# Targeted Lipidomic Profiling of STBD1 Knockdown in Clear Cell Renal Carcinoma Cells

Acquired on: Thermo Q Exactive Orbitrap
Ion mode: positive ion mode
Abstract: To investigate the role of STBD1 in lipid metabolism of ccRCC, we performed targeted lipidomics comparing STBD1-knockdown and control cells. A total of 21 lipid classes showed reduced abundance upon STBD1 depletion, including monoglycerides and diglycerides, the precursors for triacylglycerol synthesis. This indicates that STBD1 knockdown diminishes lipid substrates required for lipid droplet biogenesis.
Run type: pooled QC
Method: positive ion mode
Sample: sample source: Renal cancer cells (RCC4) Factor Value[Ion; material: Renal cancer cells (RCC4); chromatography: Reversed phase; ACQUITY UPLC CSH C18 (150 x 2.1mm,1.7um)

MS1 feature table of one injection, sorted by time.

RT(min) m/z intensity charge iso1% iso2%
4.85 338.0925 6.4e4 - - -
4.85 725.8718 3.8e4 - - -
4.85 440.2171 3.7e4 - - -
4.88 440.4464 6.3e4 1 32 -
4.90 426.4669 9.4e4 1 30 -
4.90 491.4574 7.2e4 - - -
4.90 531.4499 5.1e4 1 37 -
4.96 574.4391 5.8e5 1 38 8
4.96 560.4234 2.7e5 1 40 8
4.96 495.3001 2.7e5 1 34 -
4.96 352.1083 1.2e5 - - -
4.96 518.3764 1.1e5 1 34 -
4.96 517.3558 9.2e4 1 30 -
4.96 985.2321 8.9e4 - - -
4.96 532.3922 7.9e4 1 31 -
4.96 511.2745 6.5e4 1 36 -
4.96 504.3605 5.8e4 1 35 -
4.96 663.5016 5.8e4 - - -
4.96 546.4077 5.3e4 1 39 -
4.96 531.3715 4.4e4 - - -
4.99 521.1189 9.8e4 1 46 30
4.99 538.1454 6.6e4 1 48 29
4.99 454.2326 4.3e4 - - -
5.07 439.2134 1.6e5 - - -
5.09 451.4991 4.7e4 1 30 -
5.12 425.1976 3.8e4 - - -
5.15 728.5891 4.1e4 1 40 -
5.18 326.3419 4.1e4 - - -
5.21 681.8463 1.4e5 3 120 -
5.21 1013.7532 7.6e4 2 107 -
5.26 684.5628 5.1e4 1 38 -
5.29 386.3994 1.2e5 1 29 -
5.29 642.4372 8.4e4 1 47 -
5.29 625.4106 5.4e4 1 47 -
5.35 702.2145 8.0e5 1 67 49
5.35 385.2738 3.0e5 1 25 -
5.35 729.2249 1.5e5 1 50 46
5.35 640.5363 9.0e4 1 27 -
5.35 367.3185 7.2e4 - - -
5.35 707.1697 6.2e4 - - -
5.35 445.1203 6.2e4 1 39 22
5.35 708.1700 4.6e4 1 63 -
5.38 701.1934 1.3e5 3 104 -
5.38 884.5446 1.2e5 1 48 -
5.38 867.5180 6.6e4 1 54 -
5.38 1042.7730 6.3e4 2 86 -
5.38 528.4992 6.1e4 - - -
5.38 606.4503 6.0e4 1 38 -
5.38 312.3261 3.8e4 - - -
5.43 889.4997 7.6e4 1 57 -
5.43 596.5106 6.8e4 1 39 -
5.43 911.4817 5.4e4 1 54 -
5.51 371.1014 1.2e5 1 26 19
5.51 574.4391 4.4e4 - - -
5.51 538.3876 3.8e4 - - -
5.54 675.6765 8.7e5 1 48 12
5.54 487.3339 2.2e5 1 34 -
5.54 321.3152 2.0e5 - - -
5.54 552.4838 9.6e4 - - -
5.54 849.5074 8.9e4 1 51 -
5.54 720.5409 8.4e4 3 119 -
5.54 493.3502 8.2e4 - - -
5.54 614.4840 4.4e4 - - -
5.54 355.0699 4.3e4 - - -
5.57 288.9219 3.3e5 - - -
5.57 406.3293 3.2e5 1 27 4
5.57 488.3948 2.7e5 1 26 -
5.57 327.2529 2.3e5 1 24 -
5.57 679.4354 1.9e5 1 38 -
5.57 360.3236 1.8e5 1 20 -
5.57 422.2938 1.5e5 - - -
5.57 220.9345 8.8e4 - - -
5.57 340.3210 8.6e4 - - -
5.57 411.3831 7.1e4 - - -
5.57 278.8932 6.7e4 - - -
5.57 311.2580 5.7e4 1 23 -
5.57 350.2666 5.4e4 1 28 -
5.57 350.8925 4.5e4 - - -
5.57 564.4034 4.4e4 1 52 -
5.57 451.3762 4.3e4 - - -
5.57 356.9095 3.8e4 - - -
5.57 282.9050 3.6e4 - - -
5.59 586.4687 3.8e5 1 45 -
5.59 816.5753 1.2e5 1 49 -
5.59 774.5646 1.2e5 1 52 -
5.59 800.5796 1.2e5 1 56 -
5.59 282.2792 1.0e5 - - -
5.59 294.9518 9.2e4 - - -
5.59 701.4172 7.3e4 - - -
5.59 772.5489 7.1e4 1 57 -
5.59 785.6035 6.1e4 1 41 -
5.59 266.1725 5.4e4 - - -
5.59 295.9566 5.3e4 - - -
5.59 502.4105 5.1e4 - - -
5.59 228.1958 5.0e4 - - -
5.59 1354.7858 4.3e4 1 79 -
5.59 419.3157 3.8e4 - - -
5.59 534.2228 3.7e4 - - -
5.62 528.4992 4.7e5 1 32 7
5.62 798.5643 1.7e5 1 48 -
5.62 226.9513 1.4e5 - - -
5.62 822.5637 1.0e5 1 48 -
5.62 824.5791 8.9e4 1 57 28
5.62 796.5474 8.0e4 1 49 -
5.62 838.5582 7.1e4 - - -
5.62 840.5747 6.7e4 1 47 -
5.62 820.5476 6.0e4 - - -
5.62 587.3925 5.7e4 1 36 -
5.62 424.8970 5.3e4 - - -
5.62 854.5402 5.3e4 1 45 -
5.62 790.5597 5.2e4 1 33 -
5.62 814.5591 4.9e4 1 42 -
5.62 784.5475 4.1e4 - - -
5.62 782.5699 3.6e4 - - -
5.65 508.4579 6.7e4 1 26 -
5.65 762.5641 4.6e4 1 39 -
5.65 846.5627 3.9e4 - - -
5.65 428.3851 3.8e4 - - -
5.68 513.5361 6.4e5 1 32 6
5.76 469.5096 4.1e4 - - -
5.76 650.4765 3.9e4 1 36 -
5.79 557.5624 5.7e4 1 37 -
5.79 387.2896 5.2e4 1 34 -
5.81 528.4991 2.1e5 1 31 -
5.81 661.4655 7.1e4 1 44 -
5.84 955.5704 5.2e5 1 61 25
5.84 939.5964 4.9e5 1 59 23
5.84 934.6411 4.0e5 1 60 21
5.84 596.2235 2.7e5 1 49 29
5.84 519.1394 1.0e5 1 45 -
5.84 438.5037 6.6e4 - - -
5.84 550.4810 5.6e4 - - -
5.84 441.2980 4.7e4 - - -
5.84 337.2737 3.7e4 1 26 -
5.87 566.1766 6.3e4 1 58 29
5.90 506.4549 1.8e5 1 37 -
5.90 798.5643 4.7e4 - - -
5.95 340.3576 4.6e4 - - -
5.98 400.4152 8.0e4 1 30 -
6.00 629.6198 5.8e4 1 43 -
6.06 670.4679 8.1e5 1 49 12
6.06 653.4414 5.2e5 1 45 10
6.06 675.4231 3.8e5 1 48 16
6.06 740.5462 3.2e5 1 49 13
6.06 754.5618 3.1e5 1 52 14
6.06 519.3682 2.9e5 1 28 5
6.06 691.3971 2.7e5 1 40 15
6.06 711.4943 2.0e5 1 22 -
6.06 697.4787 1.6e5 - - -
6.06 698.5022 1.6e5 1 52 -
6.06 501.3576 1.3e5 1 34 -
6.06 726.5309 1.2e5 1 47 -
6.06 712.5144 1.2e5 1 53 -
6.06 506.4549 9.5e4 1 38 -
6.06 684.4834 9.1e4 1 41 -
6.06 385.2945 8.9e4 - - -
6.06 547.5198 5.3e4 - - -
6.06 566.4548 4.9e4 1 34 -
6.06 587.5124 4.3e4 - - -
6.08 526.4621 3.7e4 1 31 -
6.11 612.1640 2.3e5 1 56 38
6.11 549.1499 6.3e4 1 44 -
6.11 566.1766 4.6e4 - - -
6.16 585.5937 1.6e5 1 39 -
6.16 552.1975 1.1e5 1 45 28
6.16 371.1014 5.9e4 - - -
6.19 792.5757 5.2e4 1 47 -
6.19 517.3453 4.6e4 1 34 -
6.19 618.4657 4.5e4 - - -
6.25 468.4781 2.3e5 1 31 -
6.25 776.5808 2.2e5 1 48 13
6.25 454.4986 4.4e4 1 35 -
6.33 774.5651 5.5e4 1 51 -
6.33 818.5918 4.4e4 1 48 -
6.39 600.5570 1.4e5 1 39 -
6.39 622.5389 4.1e4 1 38 -
6.41 795.5178 3.8e4 - - -
6.44 368.3886 1.4e5 - - -
6.44 752.5225 1.3e5 1 63 -
6.44 452.5193 5.9e4 - - -
6.44 812.5449 4.9e4 1 51 -
6.47 453.2289 3.1e5 - - -
6.47 803.2428 1.6e5 1 66 -
6.47 338.0926 7.1e4 - - -
6.47 216.9227 6.7e4 - - -
6.47 371.1010 4.8e4 - - -
6.47 839.4805 4.6e4 - - -
6.50 675.4226 7.6e5 1 40 12
6.50 691.3966 7.2e5 1 41 -
6.50 313.2734 2.5e5 1 23 -
6.50 623.5032 1.2e5 1 62 -
6.50 533.3474 7.6e4 - - -
6.50 230.2476 6.8e4 - - -
6.50 255.2314 5.7e4 - - -
6.50 684.2037 4.4e4 - - -
6.50 226.1798 4.3e4 - - -
6.50 883.5341 4.2e4 - - -
6.50 362.9264 4.0e4 - - -
6.52 684.4830 7.0e5 1 50 11
6.52 519.3680 4.4e5 1 28 -
6.52 696.4832 2.0e5 - - -
6.52 385.2941 1.1e5 - - -
6.52 817.4990 7.0e4 - - -
6.52 802.5958 6.7e4 - - -
6.52 424.3632 5.7e4 - - -
6.52 777.5062 4.9e4 - - -
6.52 299.2212 4.7e4 - - -
6.52 905.5145 4.6e4 - - -
6.52 556.4422 4.1e4 - - -
6.52 392.2874 4.0e4 - - -
6.52 285.2056 3.9e4 - - -
6.52 292.2268 3.7e4 - - -
6.55 556.5301 8.4e5 1 32 9
6.55 339.2892 8.3e5 1 23 4
6.55 475.2972 6.8e5 1 25 -
6.55 385.2734 6.2e5 1 27 -
6.55 632.4801 3.9e5 1 47 -
6.55 838.5593 3.4e5 1 61 18
6.55 821.5330 2.6e5 1 44 -
6.55 618.4644 2.1e5 - - -
6.55 498.4878 1.2e5 - - -
6.55 1400.7652 1.1e5 - - -
6.55 578.5116 9.2e4 1 41 -
6.55 285.2422 8.9e4 - - -
6.55 819.2881 8.9e4 - - -
6.55 413.2663 8.0e4 1 40 -
6.55 1373.8278 7.1e4 - - -
6.55 512.5040 7.0e4 - - -
6.58 1356.8015 8.5e5 1 72 33
6.58 1378.7840 4.8e5 1 71 36
6.58 843.5152 2.6e5 1 46 -
6.58 492.3236 1.8e5 - - -
6.58 865.4970 1.6e5 1 56 -
6.58 576.4179 7.2e4 - - -
6.58 933.4847 4.9e4 - - -
6.58 711.8757 4.4e4 - - -
6.58 730.5236 4.3e4 - - -
6.58 657.2341 3.9e4 - - -
6.60 828.5547 3.5e4 1 47 -
6.66 414.4305 3.0e5 1 30 -
6.66 582.5461 5.9e4 - - -
6.66 717.5540 3.7e4 1 54 -
6.69 1153.7216 6.8e5 1 64 22
6.69 1175.7034 4.2e5 1 60 24
6.69 520.5092 1.9e5 1 38 -
6.69 700.5723 1.8e5 1 52 -
6.69 1197.6855 1.7e5 1 74 22
6.69 608.4655 1.4e5 1 34 -
6.69 682.5620 1.4e5 1 51 -
6.69 634.4811 1.3e5 1 32 -
6.69 1135.7111 1.1e5 1 63 23
6.69 538.5199 4.8e4 - - -
6.69 862.6254 4.7e4 - - -
6.69 1191.6680 4.6e4 - - -
6.69 630.4477 4.3e4 - - -
6.71 854.5703 4.0e4 - - -
6.71 750.5647 3.6e4 - - -
6.74 311.2579 6.8e4 1 19 -
6.74 538.5927 4.5e4 1 36 -
6.77 803.5227 1.5e5 1 46 13
6.79 442.3541 9.8e4 - - -
6.79 449.3605 9.3e4 - - -
6.79 785.5121 6.3e4 1 45 -
6.79 427.3785 5.7e4 - - -
6.79 429.3730 5.6e4 - - -
6.79 702.5075 4.6e4 1 52 -
6.79 1022.6636 4.1e4 - - -
6.82 600.5568 1.3e5 1 45 -
6.82 623.5041 7.2e4 1 44 -
6.82 622.5388 4.5e4 - - -
6.85 697.5258 2.4e5 1 44 9
6.85 614.5020 8.6e4 1 45 -
6.85 765.5137 4.4e4 - - -
6.85 736.4923 3.7e4 - - -
6.88 566.4184 1.1e5 1 36 -
6.88 1112.5951 8.5e4 1 86 -
6.88 801.5991 7.7e4 - - -
6.88 834.5945 7.2e4 - - -
6.88 856.5763 5.0e4 1 52 -
6.90 541.5671 3.5e5 1 36 6
6.90 387.2893 8.6e4 1 22 -
6.90 776.5794 5.3e4 - - -
6.90 469.3289 4.9e4 - - -
6.90 366.3732 4.2e4 - - -
6.90 431.3522 4.1e4 - - -
6.93 778.5386 2.3e5 1 44 -
6.93 649.5195 1.2e5 1 54 -
6.93 926.5759 6.8e4 1 52 -
6.93 644.4866 6.4e4 1 42 -
6.93 931.5310 5.6e4 - - -
6.93 639.5315 4.3e4 - - -
6.93 909.5493 4.2e4 1 54 -
6.93 804.6105 3.8e4 1 62 -
6.96 578.5123 6.4e5 1 41 10
6.96 1358.8175 1.7e5 1 74 27
6.96 1380.7988 8.5e4 - - -
6.96 572.5251 5.7e4 1 42 -
6.96 304.2998 5.4e4 - - -
6.99 549.4880 9.5e4 1 41 -
6.99 750.5644 8.2e4 1 38 -
7.01 429.0888 2.5e5 1 44 23
7.01 368.3522 1.3e5 - - -
7.01 768.4763 1.2e5 1 44 -
7.01 640.5149 1.2e5 1 48 -
7.01 363.2891 3.7e4 - - -
7.01 758.4471 3.7e4 - - -
7.01 585.5930 3.6e4 - - -
7.04 723.5412 6.8e5 1 44 11
7.04 700.4888 5.1e5 1 45 9
7.04 640.1950 3.9e5 1 60 41
7.04 791.5288 8.5e4 - - -
7.04 567.5826 7.2e4 - - -
7.04 466.5350 5.6e4 - - -
7.04 716.4621 5.1e4 - - -
7.04 739.5148 4.3e4 - - -
7.04 808.5142 3.9e4 1 77 -
7.06 464.4464 5.1e5 1 44 -
7.06 670.2417 2.9e5 1 50 38
7.06 804.5540 2.3e5 1 50 -
7.06 482.4569 1.7e5 1 45 -
7.06 1155.7374 1.6e5 - - -
7.06 854.5699 1.2e5 1 46 -
7.06 1177.7187 1.1e5 1 65 -
7.06 860.6094 9.0e4 1 56 -
7.06 882.5911 7.3e4 - - -
7.06 540.5352 6.2e4 - - -
7.06 520.4132 6.0e4 - - -
7.06 766.5382 5.3e4 1 41 -
7.06 702.5875 5.3e4 - - -
7.06 826.5374 4.5e4 1 45 -
7.06 592.4913 3.7e4 - - -
7.09 1231.7640 5.2e4 - - -
7.12 599.5037 3.2e5 1 42 -
7.12 876.5591 1.1e5 1 46 -
7.12 881.5155 1.1e5 1 54 -
7.12 903.4977 7.3e4 1 40 -
7.12 857.5139 6.2e4 - - -
7.12 380.3307 4.9e4 - - -
7.12 879.4983 4.4e4 - - -
7.15 575.5035 2.3e5 1 42 -
7.15 801.5987 1.5e5 1 58 -
7.15 834.5277 8.0e4 - - -
7.15 337.2735 6.7e4 - - -
7.17 880.5847 6.6e4 1 69 -
7.20 874.5565 1.9e5 1 42 -
7.20 438.5035 1.2e5 - - -
7.20 495.5253 1.1e5 - - -
7.20 700.5167 1.0e5 1 64 -
7.20 835.5324 8.6e4 1 42 -
7.20 1065.4876 6.7e4 - - -
7.20 987.4714 5.6e4 - - -
7.20 249.1847 4.1e4 - - -
7.20 389.4925 3.9e4 - - -
7.23 907.5304 6.3e5 1 62 19
7.23 885.5485 6.3e5 1 46 17
7.23 902.5750 5.6e5 1 50 18
7.23 754.5370 5.1e5 1 43 12
7.23 726.5042 4.0e5 1 47 -
7.23 929.5129 3.4e5 1 67 20
7.23 794.4925 1.2e5 1 34 -
7.23 997.4987 1.0e5 1 53 -
7.23 792.5538 9.3e4 1 55 -
7.23 665.5114 8.2e4 - - -
7.23 262.1799 6.4e4 - - -
7.23 384.3340 6.0e4 - - -
7.23 760.5467 5.5e4 - - -
7.23 742.4784 5.3e4 - - -
7.23 896.5381 5.0e4 - - -
7.23 283.1750 4.8e4 - - -
7.23 923.4972 4.8e4 - - -
7.23 540.4472 4.8e4 - - -
7.23 281.2472 4.2e4 - - -
7.23 711.4651 4.1e4 - - -
7.23 659.5122 3.8e4 - - -
7.23 777.5828 3.7e4 - - -
7.23 284.2946 3.6e4 - - -
7.23 252.2318 3.6e4 - - -
7.25 651.5350 2.6e5 1 48 -
7.25 511.5042 1.4e5 - - -
7.25 911.5656 1.2e5 - - -
7.25 530.4551 1.2e5 - - -
7.25 738.5648 1.2e5 - - -
7.25 256.2632 9.1e4 - - -
7.25 776.5202 8.4e4 1 57 -
7.25 454.2319 7.4e4 - - -
7.25 852.5569 7.2e4 - - -
7.25 734.4968 6.1e4 - - -
7.25 784.4619 5.8e4 - - -
7.25 325.2735 5.8e4 - - -
7.25 614.4838 5.7e4 - - -
7.25 265.1796 4.1e4 - - -
7.25 584.4728 3.9e4 - - -
7.25 243.1225 3.8e4 - - -
7.25 571.4615 3.8e4 - - -
7.25 209.1533 3.6e4 - - -
7.28 698.4991 6.7e5 1 55 -
7.28 681.4719 3.8e5 1 39 -
7.28 672.5410 3.5e5 1 34 -
7.28 528.4985 3.2e5 1 31 -
7.28 782.5930 2.8e5 - - -
